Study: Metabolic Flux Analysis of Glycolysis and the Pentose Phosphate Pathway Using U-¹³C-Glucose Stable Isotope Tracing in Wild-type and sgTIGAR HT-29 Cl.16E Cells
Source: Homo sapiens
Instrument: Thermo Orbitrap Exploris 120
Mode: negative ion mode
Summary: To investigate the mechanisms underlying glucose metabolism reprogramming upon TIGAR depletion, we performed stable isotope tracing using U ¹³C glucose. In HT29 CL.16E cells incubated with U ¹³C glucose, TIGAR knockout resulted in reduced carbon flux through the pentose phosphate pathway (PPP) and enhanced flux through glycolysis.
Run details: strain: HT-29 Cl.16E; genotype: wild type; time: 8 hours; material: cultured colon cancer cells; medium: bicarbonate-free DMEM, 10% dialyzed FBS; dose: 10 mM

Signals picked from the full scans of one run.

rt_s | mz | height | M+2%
347 | 641.8084 | 2.3e5 | -
347 | 433.1059 | 2.1e5 | -
347 | 71.0139 | 1.4e6 | -
347 | 554.8230 | 8.9e5 | -
347 | 772.7594 | 2.7e5 | -
347 | 870.7358 | 2.2e5 | -
347 | 238.9770 | 4.2e5 | -
347 | 576.8049 | 2.7e5 | -
347 | 241.9870 | 2.3e5 | -
347 | 240.9837 | 2.3e5 | -
347 | 570.7971 | 2.2e5 | -
348 | 277.0283 | 1.5e6 | -
348 | 281.0418 | 7.4e5 | -
348 | 277.0353 | 3.7e5 | -
348 | 278.0386 | 3.4e5 | -
348 | 296.9825 | 2.7e5 | -
348 | 674.7820 | 2.6e5 | -
348 | 278.0317 | 1.7e6 | -
348 | 275.0216 | 1.5e6 | -
348 | 279.0350 | 1.2e6 | -
348 | 280.0384 | 7.8e5 | -
348 | 282.0452 | 4.6e5 | -
348 | 276.0320 | 4.3e5 | -
348 | 247.0320 | 4.3e5 | -
348 | 274.0252 | 3.6e5 | -
348 | 334.9581 | 3.1e5 | -
348 | 335.9616 | 2.3e5 | -
348 | 279.0420 | 2.0e5 | -
348 | 336.9645 | 1.9e5 | -
348 | 402.9949 | 1.2e6 | -
348 | 696.0435 | 1.1e6 | 48
348 | 410.0184 | 1.0e6 | -
348 | 691.0267 | 5.2e5 | -
348 | 411.0218 | 5.1e5 | -
348 | 92.0345 | 4.8e5 | -
348 | 91.0311 | 3.8e5 | -
348 | 331.9479 | 3.2e5 | -
348 | 333.9545 | 3.1e5 | -
348 | 210.0277 | 3.1e5 | -
348 | 718.0258 | 3.0e5 | -
